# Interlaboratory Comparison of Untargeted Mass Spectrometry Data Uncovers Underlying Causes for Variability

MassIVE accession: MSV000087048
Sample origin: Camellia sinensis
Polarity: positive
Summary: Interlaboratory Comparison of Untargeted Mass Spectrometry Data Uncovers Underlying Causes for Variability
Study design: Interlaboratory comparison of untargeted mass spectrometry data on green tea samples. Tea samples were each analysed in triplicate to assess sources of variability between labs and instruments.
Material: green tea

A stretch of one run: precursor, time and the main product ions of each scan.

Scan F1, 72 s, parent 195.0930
71.9513 -> I=21; 72.9365 -> I=98; 79.0209 -> I=54; 81.0448 -> I=16; 84.9589 -> I=19; 100.9137 -> I=35; 101.9250 -> I=21; 105.9192 -> I=24; 106.9980 -> I=22; 110.0720 -> I=75; 111.0092 -> I=19; 111.9671 -> I=20; 113.9426 -> I=28; 113.9638 -> I=246; 114.9463 -> I=39; 115.9368 -> I=126; 118.9252 -> I=398; 132.9440 -> I=20; 132.9603 -> I=35; 133.9491 -> I=529; 134.9557 -> I=270; 135.0445 -> I=166; 135.9418 -> I=42; 136.0470 -> I=23; 136.9317 -> I=199; 138.0670 -> I=999; 138.0897 -> I=17; 139.0625 -> I=34; 139.0715 -> I=85; 147.9280 -> I=25; 151.0031 -> I=30; 152.9484 -> I=28; 155.9728 -> I=28; 162.9130 -> I=44; 178.0858 -> I=22; 178.9429 -> I=36

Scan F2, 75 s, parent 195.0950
58.0633 -> I=20; 72.9366 -> I=62; 79.0223 -> I=17; 81.9511 -> I=21; 92.9663 -> I=26; 100.9167 -> I=22; 101.9506 -> I=23; 105.9195 -> I=21; 110.0706 -> I=86; 113.9402 -> I=24; 113.9650 -> I=223; 114.9504 -> I=32; 115.9390 -> I=85; 118.9256 -> I=285; 119.9228 -> I=21; 119.9379 -> I=17; 121.0745 -> I=17; 123.0408 -> I=24; 132.9598 -> I=35; 133.9490 -> I=443; 134.9563 -> I=227; 135.0446 -> I=137; 135.9473 -> I=26; 136.9233 -> I=44; 136.9323 -> I=134; 138.0669 -> I=999; 139.0682 -> I=74; 151.0851 -> I=26; 151.1016 -> I=16; 152.9468 -> I=19; 154.9433 -> I=17; 155.9764 -> I=19; 163.0862 -> I=51; 175.9210 -> I=34

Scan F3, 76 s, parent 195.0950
72.9377 -> I=64; 79.0233 -> I=30; 105.9123 -> I=19; 107.0575 -> I=42; 109.0739 -> I=29; 110.0735 -> I=84; 111.9810 -> I=24; 112.9555 -> I=17; 113.9645 -> I=254; 114.9492 -> I=45; 115.9395 -> I=113; 118.9262 -> I=295; 121.0776 -> I=122; 132.9631 -> I=22; 133.0756 -> I=44; 133.9487 -> I=413; 134.9548 -> I=341; 135.0460 -> I=181; 135.0930 -> I=115; 135.9504 -> I=41; 136.9314 -> I=121; 136.9536 -> I=21; 137.0710 -> I=33; 138.0670 -> I=999; 139.0679 -> I=49; 150.9522 -> I=30; 155.9758 -> I=30; 162.9161 -> I=22; 163.0875 -> I=260; 178.9472 -> I=23; 181.0968 -> I=185

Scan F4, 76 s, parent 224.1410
58.0664 -> I=19; 60.0838 -> I=16; 79.0539 -> I=122; 91.0553 -> I=20; 93.0705 -> I=348; 94.0729 -> I=38; 97.9679 -> I=52; 98.9722 -> I=22; 101.9503 -> I=44; 113.9649 -> I=37; 119.0506 -> I=36; 121.0653 -> I=275; 133.9491 -> I=23; 134.9572 -> I=22; 136.9366 -> I=33; 137.9644 -> I=29; 138.9528 -> I=21; 139.0360 -> I=18; 139.9751 -> I=16; 141.9627 -> I=51; 142.9591 -> I=24; 146.9961 -> I=38; 147.0439 -> I=16; 148.9567 -> I=46; 150.9487 -> I=32; 154.0478 -> I=19; 161.9421 -> I=26; 165.0550 -> I=999; 165.9117 -> I=47; 166.0581 -> I=94; 167.9146 -> I=18; 178.9450 -> I=28; 182.0462 -> I=16; 182.9636 -> I=29; 195.1134 -> I=19; 208.0981 -> I=16

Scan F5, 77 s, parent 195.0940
61.0128 -> I=24; 72.9379 -> I=79; 79.0205 -> I=58; 101.9256 -> I=18; 106.9995 -> I=20; 107.0600 -> I=21; 109.0761 -> I=62; 110.0729 -> I=77; 113.9412 -> I=17; 113.9636 -> I=179; 114.9467 -> I=34; 115.9387 -> I=61; 115.9502 -> I=21; 118.9253 -> I=251; 120.9183 -> I=20; 121.0773 -> I=395; 133.0760 -> I=60; 133.9491 -> I=402; 134.9561 -> I=248; 135.0455 -> I=140; 135.0923 -> I=311; 136.0465 -> I=44; 136.9318 -> I=111; 136.9521 -> I=23; 137.0707 -> I=81; 138.0667 -> I=944; 138.9577 -> I=26; 139.0682 -> I=78; 145.0757 -> I=58; 151.0866 -> I=57; 152.0734 -> I=20; 154.9428 -> I=43; 155.9746 -> I=32; 163.0878 -> I=999; 178.9421 -> I=44; 181.0978 -> I=595

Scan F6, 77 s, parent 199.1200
61.0285 -> I=16; 72.9370 -> I=12; 89.9386 -> I=18; 96.9616 -> I=186; 101.9490 -> I=17; 107.0603 -> I=69; 109.0752 -> I=51; 110.0828 -> I=15; 112.9582 -> I=19; 114.0518 -> I=15; 116.9271 -> I=13; 117.9362 -> I=126; 121.0772 -> I=558; 122.0799 -> I=56; 125.0725 -> I=13; 133.0761 -> I=82; 134.0820 -> I=19; 134.9402 -> I=11; 135.0927 -> I=403; 136.0914 -> I=17; 136.1003 -> I=21; 137.0710 -> I=95; 140.0730 -> I=11; 140.9537 -> I=102; 145.0752 -> I=69; 151.0886 -> I=83; 152.0910 -> I=12; 154.0875 -> I=17; 158.9620 -> I=57; 163.0872 -> I=999; 164.0913 -> I=105; 165.0928 -> I=17; 181.0970 -> I=655; 181.9809 -> I=39; 182.0810 -> I=40; 182.1017 -> I=61

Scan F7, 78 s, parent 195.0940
72.9375 -> I=94; 79.0164 -> I=17; 79.0249 -> I=27; 81.9498 -> I=19; 107.0599 -> I=18; 109.0758 -> I=22; 110.0728 -> I=88; 111.9814 -> I=23; 113.9404 -> I=25; 113.9646 -> I=305; 114.9513 -> I=43; 115.9385 -> I=100; 115.9622 -> I=18; 118.9252 -> I=305; 120.9242 -> I=17; 121.0768 -> I=224; 124.0550 -> I=21; 132.9598 -> I=17; 133.0759 -> I=34; 133.9495 -> I=469; 134.9564 -> I=223; 135.0449 -> I=152; 135.0918 -> I=145; 135.9441 -> I=23; 136.0489 -> I=21; 136.9324 -> I=231; 137.0709 -> I=43; 138.0676 -> I=999; 139.0680 -> I=99; 145.0772 -> I=38; 150.9478 -> I=17; 151.0863 -> I=17; 152.9490 -> I=32; 155.9765 -> I=17; 163.0876 -> I=596; 181.0980 -> I=384

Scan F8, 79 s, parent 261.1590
84.0453 -> I=15; 101.9499 -> I=10; 110.0600 -> I=21; 112.0771 -> I=17; 134.0577 -> I=18; 134.9584 -> I=22; 136.9321 -> I=39; 142.0879 -> I=145; 150.9524 -> I=11; 152.0333 -> I=17; 156.0665 -> I=419; 157.0688 -> I=38; 158.0816 -> I=999; 159.0854 -> I=79; 170.0821 -> I=248; 171.0842 -> I=32; 174.9517 -> I=14; 175.9608 -> I=15; 178.9482 -> I=19; 179.9572 -> I=20; 179.9687 -> I=16; 180.9590 -> I=13; 184.0054 -> I=23; 184.0617 -> I=29; 186.9568 -> I=12; 201.1254 -> I=60; 202.1251 -> I=17; 204.0841 -> I=22; 215.1402 -> I=100; 216.0871 -> I=51; 216.1418 -> I=12; 220.9713 -> I=11

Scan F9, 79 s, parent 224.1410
58.0651 -> I=32; 60.0797 -> I=32; 79.0548 -> I=96; 91.0553 -> I=36; 93.0702 -> I=321; 93.9737 -> I=26; 94.0739 -> I=23; 97.9698 -> I=120; 101.9226 -> I=24; 101.9498 -> I=94; 113.9644 -> I=38; 116.0708 -> I=75; 119.0504 -> I=56; 121.0658 -> I=309; 122.0686 -> I=32; 136.9346 -> I=33; 137.9659 -> I=31; 138.9742 -> I=45; 141.9373 -> I=45; 141.9612 -> I=82; 142.9537 -> I=29; 146.9951 -> I=53; 148.9540 -> I=39; 150.9501 -> I=30; 153.9104 -> I=38; 165.0557 -> I=999; 165.9115 -> I=23; 166.0594 -> I=108; 167.0685 -> I=19; 167.9153 -> I=29; 177.0548 -> I=42; 178.9430 -> I=21; 182.9591 -> I=33; 184.0085 -> I=26; 186.9409 -> I=19; 205.0531 -> I=17

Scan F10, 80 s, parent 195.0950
61.0125 -> I=25; 71.9510 -> I=24; 72.9364 -> I=107; 79.0221 -> I=32; 94.9679 -> I=18; 110.0730 -> I=84; 113.9417 -> I=55; 113.9644 -> I=249; 114.9511 -> I=29; 114.9669 -> I=26; 115.9387 -> I=72; 116.0067 -> I=20; 118.9248 -> I=274; 120.9222 -> I=22; 121.0769 -> I=38; 129.0253 -> I=17; 132.9620 -> I=23; 133.9492 -> I=424; 134.9569 -> I=274; 135.0455 -> I=209; 135.0908 -> I=43; 135.9449 -> I=18; 136.0473 -> I=28; 136.9311 -> I=150; 138.0668 -> I=999; 139.0683 -> I=60; 150.9538 -> I=33; 151.0875 -> I=18; 154.9732 -> I=24; 155.9737 -> I=27; 156.9809 -> I=22; 162.9146 -> I=22; 163.0861 -> I=135; 164.9628 -> I=28; 178.9485 -> I=53; 181.0975 -> I=87

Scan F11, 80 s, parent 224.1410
60.0808 -> I=40; 62.0211 -> I=19; 70.0679 -> I=21; 79.0203 -> I=43; 79.0518 -> I=43; 79.0588 -> I=29; 91.0538 -> I=34; 93.0700 -> I=278; 94.0742 -> I=31; 97.9700 -> I=162; 98.9728 -> I=17; 101.9516 -> I=42; 116.0723 -> I=68; 119.0483 -> I=63; 121.0662 -> I=312; 122.0695 -> I=17; 127.9810 -> I=22; 137.9630 -> I=35; 138.9722 -> I=50; 141.9405 -> I=24; 141.9599 -> I=67; 148.9571 -> I=23; 150.0731 -> I=25; 150.9496 -> I=21; 165.0556 -> I=999; 165.9070 -> I=43; 166.0579 -> I=96; 167.0583 -> I=22; 167.9115 -> I=23; 168.9484 -> I=17; 177.0578 -> I=30; 178.0869 -> I=17; 182.9513 -> I=19; 182.9667 -> I=19; 205.0496 -> I=17; 207.0229 -> I=24

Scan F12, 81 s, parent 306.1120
120.0778 -> I=35; 138.0565 -> I=275; 139.0402 -> I=860; 140.0419 -> I=79; 144.0677 -> I=35; 151.0391 -> I=75; 153.0169 -> I=24; 163.0397 -> I=115; 166.0870 -> I=32; 168.0662 -> I=288; 168.9168 -> I=32; 169.0714 -> I=37; 177.0573 -> I=31; 178.9505 -> I=26; 180.0700 -> I=33; 181.0484 -> I=85; 193.0510 -> I=57; 200.9048 -> I=43; 212.9073 -> I=83; 219.0704 -> I=30; 223.9336 -> I=26; 223.9450 -> I=26; 228.9235 -> I=93; 230.9177 -> I=999; 231.9204 -> I=42; 234.0498 -> I=30; 246.1133 -> I=26; 247.8741 -> I=24; 249.8663 -> I=72; 249.8784 -> I=81; 250.8744 -> I=23; 250.8874 -> I=25; 264.1054 -> I=36; 264.1274 -> I=77; 287.0599 -> I=28; 292.1189 -> I=156

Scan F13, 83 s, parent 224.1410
58.0653 -> I=18; 79.0557 -> I=109; 87.0478 -> I=15; 93.0708 -> I=295; 94.0728 -> I=30; 97.9692 -> I=93; 98.9716 -> I=35; 101.9501 -> I=58; 103.0548 -> I=44; 108.0452 -> I=16; 113.9642 -> I=37; 119.0504 -> I=57; 121.0655 -> I=311; 122.0624 -> I=23; 122.0742 -> I=16; 133.9503 -> I=18; 137.9662 -> I=21; 138.9559 -> I=45; 141.9405 -> I=23; 141.9602 -> I=107; 143.9497 -> I=15; 144.1375 -> I=32; 153.9070 -> I=18; 154.0999 -> I=22; 155.0823 -> I=24; 165.0553 -> I=999; 165.0994 -> I=34; 166.0596 -> I=96; 168.9482 -> I=24; 177.0559 -> I=44; 178.0511 -> I=28; 182.9606 -> I=15; 185.9008 -> I=16; 207.0310 -> I=19; 207.0800 -> I=24; 208.9785 -> I=20

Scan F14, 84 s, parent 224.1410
58.0668 -> I=28; 79.0232 -> I=22; 79.0533 -> I=64; 93.0711 -> I=252; 97.9692 -> I=127; 98.9708 -> I=17; 100.1134 -> I=16; 101.9515 -> I=45; 113.9651 -> I=14; 114.0984 -> I=16; 117.9551 -> I=20; 119.0501 -> I=34; 121.0663 -> I=242; 122.0694 -> I=32; 133.9487 -> I=31; 137.9638 -> I=42; 138.9736 -> I=30; 141.9337 -> I=39; 141.9602 -> I=117; 142.9480 -> I=27; 142.9724 -> I=35; 148.9563 -> I=19; 150.0503 -> I=21; 153.9142 -> I=32; 165.0554 -> I=999; 165.9159 -> I=21; 166.0538 -> I=24; 166.0638 -> I=50; 167.0616 -> I=15; 167.9102 -> I=21; 177.0542 -> I=74; 178.9437 -> I=15; 180.1745 -> I=15; 182.9626 -> I=38; 196.1055 -> I=14; 205.0513 -> I=17

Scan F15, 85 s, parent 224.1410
58.0648 -> I=38; 62.0176 -> I=27; 79.0537 -> I=82; 91.0553 -> I=39; 93.0707 -> I=342; 94.0741 -> I=35; 97.9685 -> I=112; 101.9498 -> I=67; 113.9639 -> I=25; 119.0503 -> I=68; 121.0655 -> I=390; 122.0692 -> I=27; 133.9487 -> I=23; 136.9320 -> I=27; 137.9661 -> I=50; 138.9748 -> I=21; 139.9779 -> I=27; 141.9603 -> I=105; 144.9151 -> I=20; 148.9566 -> I=19; 149.0665 -> I=25; 150.9505 -> I=34; 161.9439 -> I=22; 165.0557 -> I=999; 165.9152 -> I=24; 166.0571 -> I=141; 167.9165 -> I=19; 177.0545 -> I=63; 178.9438 -> I=20; 179.0811 -> I=20; 182.9599 -> I=46; 185.8981 -> I=32; 186.9378 -> I=19; 186.9589 -> I=34; 196.1060 -> I=31; 209.0882 -> I=19

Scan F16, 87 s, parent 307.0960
113.0579 -> I=54; 123.0427 -> I=32; 136.9390 -> I=28; 138.0558 -> I=40; 139.0396 -> I=766; 140.0420 -> I=59; 151.0392 -> I=55; 163.0389 -> I=145; 181.0495 -> I=88; 186.9633 -> I=27; 200.9026 -> I=92; 200.9189 -> I=22; 212.9106 -> I=113; 214.9433 -> I=50; 221.9922 -> I=24; 223.9307 -> I=23; 227.9704 -> I=20; 228.9203 -> I=26; 230.0560 -> I=20; 230.8853 -> I=38; 230.9173 -> I=999; 231.0266 -> I=23; 231.9147 -> I=39; 231.9265 -> I=27; 232.9127 -> I=31; 232.9280 -> I=22; 247.8801 -> I=27; 249.8603 -> I=51; 249.8744 -> I=153; 250.8771 -> I=95; 250.8875 -> I=40; 264.1229 -> I=21; 266.8446 -> I=21; 268.9100 -> I=29; 292.1187 -> I=40; 307.1000 -> I=24

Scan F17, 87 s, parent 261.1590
84.0447 -> I=19; 101.9511 -> I=12; 110.0621 -> I=20; 112.0765 -> I=74; 130.0869 -> I=32; 136.9308 -> I=24; 142.0864 -> I=134; 156.0657 -> I=293; 157.0685 -> I=23; 158.0817 -> I=999; 159.0842 -> I=117; 160.0868 -> I=10; 170.0815 -> I=394; 171.0855 -> I=48; 184.0607 -> I=66; 188.0927 -> I=11; 201.1233 -> I=85; 215.1386 -> I=188; 216.0931 -> I=16; 216.1431 -> I=18

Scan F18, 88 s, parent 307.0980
61.0103 -> I=37; 79.0210 -> I=32; 112.0770 -> I=23; 115.9051 -> I=26; 117.0559 -> I=41; 127.0443 -> I=32; 136.9314 -> I=35; 139.0394 -> I=999; 140.0434 -> I=140; 151.0388 -> I=62; 152.9407 -> I=24; 153.0157 -> I=28; 153.0542 -> I=24; 163.0389 -> I=122; 169.0494 -> I=45; 181.0505 -> I=128; 182.0528 -> I=20; 185.0326 -> I=26; 195.0686 -> I=43; 200.9067 -> I=89; 210.9502 -> I=23; 212.9064 -> I=96; 214.9408 -> I=64; 217.0841 -> I=24; 219.9800 -> I=46; 223.0581 -> I=50; 228.9224 -> I=61; 229.9221 -> I=26; 230.9162 -> I=862; 231.8595 -> I=30; 231.9198 -> I=53; 232.9061 -> I=48; 247.8774 -> I=30; 249.8703 -> I=341; 250.8755 -> I=33; 292.1163 -> I=23

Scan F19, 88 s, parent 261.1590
101.9513 -> I=43; 110.0596 -> I=25; 112.0811 -> I=74; 118.9217 -> I=32; 132.1018 -> I=25; 134.9591 -> I=83; 136.9325 -> I=118; 136.9570 -> I=25; 139.0413 -> I=26; 140.9244 -> I=26; 140.9411 -> I=24; 142.0866 -> I=148; 150.9474 -> I=25; 152.0336 -> I=28; 153.0184 -> I=26; 156.0675 -> I=199; 158.0822 -> I=999; 159.0858 -> I=89; 163.0392 -> I=43; 170.0818 -> I=336; 171.0863 -> I=30; 174.9504 -> I=23; 175.9587 -> I=41; 177.1040 -> I=27; 177.9530 -> I=21; 178.9446 -> I=115; 179.9628 -> I=73; 180.9660 -> I=20; 183.0027 -> I=41; 184.0613 -> I=87; 185.9175 -> I=30; 201.1219 -> I=62; 215.1392 -> I=188; 216.0977 -> I=24; 217.0503 -> I=37; 219.9433 -> I=28

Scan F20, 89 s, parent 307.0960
123.0452 -> I=18; 128.9887 -> I=16; 135.0443 -> I=14; 136.9322 -> I=21; 139.0392 -> I=999; 140.0430 -> I=107; 151.0398 -> I=64; 163.0405 -> I=67; 164.9969 -> I=29; 168.0716 -> I=14; 169.0497 -> I=40; 181.0495 -> I=95; 185.0349 -> I=22; 195.0660 -> I=24; 200.9074 -> I=21; 205.9873 -> I=70; 212.9069 -> I=34; 214.9482 -> I=17; 217.0526 -> I=25; 219.0201 -> I=14; 221.9804 -> I=15; 223.0598 -> I=32; 228.9236 -> I=28; 230.9175 -> I=440; 231.8621 -> I=36; 231.9173 -> I=23; 232.9119 -> I=28; 233.9783 -> I=16; 233.9917 -> I=16; 247.0660 -> I=17; 249.8730 -> I=145; 250.8785 -> I=28; 251.9937 -> I=148; 267.9854 -> I=23; 270.0016 -> I=18; 293.0202 -> I=17

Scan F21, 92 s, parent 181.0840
69.0453 -> I=48; 95.9750 -> I=49; 96.0557 -> I=66; 97.9695 -> I=919; 98.9660 -> I=85; 100.9320 -> I=93; 108.0562 -> I=173; 110.0718 -> I=142; 113.9660 -> I=52; 122.0596 -> I=57; 135.0460 -> I=172; 135.0678 -> I=223; 137.0829 -> I=405; 138.0667 -> I=634; 139.0668 -> I=50; 141.9588 -> I=299; 153.0557 -> I=59; 163.0387 -> I=492; 163.0619 -> I=999; 164.0657 -> I=108

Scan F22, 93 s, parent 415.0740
139.0363 -> I=41; 177.0551 -> I=67; 189.0560 -> I=12; 205.0503 -> I=239; 217.0509 -> I=12; 222.0745 -> I=11; 229.0509 -> I=33; 250.1073 -> I=999; 251.1104 -> I=124; 262.1084 -> I=109; 263.1132 -> I=10; 274.1109 -> I=30; 309.0782 -> I=11; 313.0713 -> I=13; 327.0893 -> I=73; 328.0855 -> I=16; 332.9705 -> I=24; 333.0100 -> I=11; 355.0815 -> I=60; 400.1382 -> I=134; 401.1440 -> I=20

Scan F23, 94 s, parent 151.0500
61.0092 -> I=13; 70.9380 -> I=11; 70.9439 -> I=20; 70.9585 -> I=26; 71.9511 -> I=17; 72.9372 -> I=583; 77.0386 -> I=33; 95.0493 -> I=39; 96.0544 -> I=15; 102.9314 -> I=27; 105.0336 -> I=14; 107.0511 -> I=50; 111.0453 -> I=16; 111.9682 -> I=62; 111.9861 -> I=34; 113.9644 -> I=999; 123.0446 -> I=442; 124.0501 -> I=28; 125.0601 -> I=33; 131.9721 -> I=11; 132.9429 -> I=24; 133.0287 -> I=240; 134.0315 -> I=23; 135.0463 -> I=19; 135.9264 -> I=17; 136.0437 -> I=13

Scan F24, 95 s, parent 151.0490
67.0520 -> I=11; 70.9413 -> I=59; 70.9566 -> I=42; 71.9543 -> I=27; 72.9372 -> I=515; 73.0751 -> I=11; 83.0469 -> I=13; 100.0112 -> I=11; 102.9309 -> I=13; 105.0363 -> I=13; 108.0475 -> I=11; 111.9701 -> I=79; 111.9863 -> I=27; 113.9638 -> I=999; 123.0445 -> I=105; 124.0458 -> I=13; 125.0226 -> I=16; 131.9753 -> I=10; 132.9410 -> I=23; 133.0303 -> I=38; 135.0477 -> I=15; 135.9268 -> I=28; 136.0413 -> I=13

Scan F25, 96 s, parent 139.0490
57.0449 -> I=42; 65.0398 -> I=100; 67.9938 -> I=55; 68.9975 -> I=79; 76.9994 -> I=63; 79.0203 -> I=187; 80.9448 -> I=127; 80.9740 -> I=163; 82.9661 -> I=31; 83.0525 -> I=42; 86.0043 -> I=371; 87.0017 -> I=69; 93.0338 -> I=119; 94.0387 -> I=32; 96.9603 -> I=172; 97.0293 -> I=37; 97.9697 -> I=130; 97.9933 -> I=95; 98.9622 -> I=999; 98.9845 -> I=927; 100.9571 -> I=521; 101.9585 -> I=35; 102.0134 -> I=769; 107.0005 -> I=58; 109.0755 -> I=110; 111.0429 -> I=320; 111.0855 -> I=46; 112.0453 -> I=39; 117.0098 -> I=35; 120.0229 -> I=65; 120.0335 -> I=47; 121.0280 -> I=310; 121.0764 -> I=260; 121.9696 -> I=52; 122.0368 -> I=51

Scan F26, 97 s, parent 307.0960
123.0444 -> I=23; 127.0384 -> I=16; 139.0398 -> I=999; 140.0443 -> I=88; 151.0390 -> I=78; 153.0487 -> I=11; 163.0405 -> I=115; 164.0426 -> I=13; 169.0487 -> I=43; 181.0489 -> I=121; 195.0650 -> I=22; 200.9078 -> I=12; 215.1414 -> I=29; 217.0496 -> I=18; 217.1104 -> I=27; 223.0607 -> I=31; 230.9178 -> I=108; 232.9126 -> I=12; 243.1725 -> I=39; 247.0597 -> I=44; 247.8839 -> I=16; 249.8726 -> I=36; 262.1135 -> I=11; 289.0685 -> I=16; 290.0128 -> I=11

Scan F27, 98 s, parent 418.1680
123.0478 -> I=11; 139.0384 -> I=32; 177.0551 -> I=58; 189.0550 -> I=11; 205.0491 -> I=220; 206.0532 -> I=23; 209.0807 -> I=10; 217.0504 -> I=23; 223.0584 -> I=10; 229.0484 -> I=34; 250.1072 -> I=999; 251.1114 -> I=169; 252.1118 -> I=24; 262.1080 -> I=135; 263.1080 -> I=18; 269.1231 -> I=15; 274.1054 -> I=45; 289.0371 -> I=21; 319.0794 -> I=19; 327.0859 -> I=68; 328.0861 -> I=21; 333.0623 -> I=11; 334.0393 -> I=14; 335.0440 -> I=14; 355.0653 -> I=12; 355.0841 -> I=42; 356.0866 -> I=11; 384.1423 -> I=11; 400.1387 -> I=158; 401.1427 -> I=35; 402.1468 -> I=11

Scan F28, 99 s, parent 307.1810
84.0811 -> I=161; 85.0875 -> I=19; 114.0883 -> I=21; 123.0424 -> I=21; 136.0620 -> I=20; 139.0395 -> I=999; 140.0434 -> I=103; 141.0481 -> I=21; 151.0395 -> I=55; 163.0393 -> I=126; 166.9998 -> I=15; 169.0514 -> I=22; 181.0516 -> I=109; 184.0054 -> I=38; 200.9107 -> I=33; 205.0533 -> I=17; 210.9951 -> I=17; 212.9063 -> I=20; 215.1385 -> I=250; 216.1415 -> I=45; 223.0572 -> I=19; 228.9984 -> I=34; 229.0468 -> I=15; 230.9162 -> I=292; 231.9182 -> I=19; 243.1704 -> I=734; 244.1697 -> I=62; 247.0529 -> I=26; 247.0671 -> I=30; 248.9763 -> I=28; 249.8670 -> I=46; 249.8810 -> I=36; 250.8758 -> I=16; 262.1052 -> I=29; 263.1098 -> I=19; 265.9725 -> I=16

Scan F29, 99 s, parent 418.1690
139.0357 -> I=29; 158.0802 -> I=18; 163.0393 -> I=13; 177.0550 -> I=71; 178.0593 -> I=17; 205.0494 -> I=232; 206.0520 -> I=30; 209.0449 -> I=13; 216.9801 -> I=29; 217.0516 -> I=18; 229.0511 -> I=19; 234.9854 -> I=17; 235.0638 -> I=14; 250.1078 -> I=999; 251.1113 -> I=140; 252.1155 -> I=20; 257.0776 -> I=14; 260.0340 -> I=20; 262.1087 -> I=120; 263.1085 -> I=34; 269.1251 -> I=14; 274.1079 -> I=35; 289.0303 -> I=16; 289.0463 -> I=16; 291.0399 -> I=16; 319.0796 -> I=19; 327.0880 -> I=96; 328.0819 -> I=19; 328.0958 -> I=24; 333.0646 -> I=21; 334.0335 -> I=26; 335.0322 -> I=15; 355.0819 -> I=45; 377.0814 -> I=24; 400.1391 -> I=153; 401.1453 -> I=57

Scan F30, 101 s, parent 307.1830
84.0477 -> I=21; 84.0783 -> I=25; 84.0851 -> I=34; 112.0727 -> I=22; 114.0913 -> I=117; 123.0414 -> I=22; 139.0396 -> I=999; 140.0433 -> I=105; 151.0398 -> I=48; 153.0181 -> I=32; 163.0405 -> I=109; 169.0491 -> I=52; 177.0604 -> I=25; 181.0487 -> I=94; 193.0512 -> I=26; 195.0599 -> I=36; 204.0209 -> I=30; 205.0474 -> I=26; 215.0315 -> I=21; 215.1382 -> I=149; 216.1504 -> I=30; 217.0519 -> I=25; 221.0441 -> I=56; 221.9852 -> I=37; 230.9173 -> I=381; 231.0247 -> I=23; 231.8588 -> I=26; 231.9206 -> I=22; 243.1629 -> I=99; 243.1765 -> I=101; 244.1717 -> I=29; 247.0592 -> I=26; 249.0405 -> I=148; 249.8710 -> I=165; 263.1382 -> I=32; 265.9684 -> I=22
